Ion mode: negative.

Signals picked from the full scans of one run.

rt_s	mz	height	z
1130	164.897	6.7e0	-
1130	180.902	5.6e0	-
1132	162.981	2.0e1	-
1132	105.934	4.1e0	-
1132	171.885	3.0e0	-
1132	614.682	2.0e0	-
1132	182.892	2.0e0	-
1132	145.932	1.5e1	-
1132	178.974	1.5e1	-
1132	469.779	4.1e0	-
1132	278.845	4.1e0	-
1133	190.926	2.7e1	-
1133	152.900	9.1e0	-
1133	115.925	6.1e0	-
1133	158.893	7.1e0	-
1135	165.909	4.1e0	-
1135	259.868	3.0e0	-
1135	508.745	3.0e0	-
1135	556.728	2.0e0	-
1135	186.885	2.0e0	-
1135	420.785	6.1e0	-
1135	660.654	2.0e0	-
1136	190.929	2.4e1	-
1136	336.852	6.0e0	-
1136	136.905	5.1e0	-
1136	174.879	1.0e1	-
1136	118.993	8.0e0	-
1136	216.862	5.1e0	-
1137	146.938	2.1e1	-
1137	162.895	1.2e1	-
1137	173.868	1.8e1	-
1138	116.925	1.1e1	-
1138	118.996	9.1e0	-
1138	136.905	5.1e0	-
1139	190.875	5.1e0	-
1139	160.892	1.2e1	-
1139	162.891	1.1e1	-
1139	104.929	3.0e0	-
1139	332.781	3.0e0	-
1140	134.987	1.4e1	-
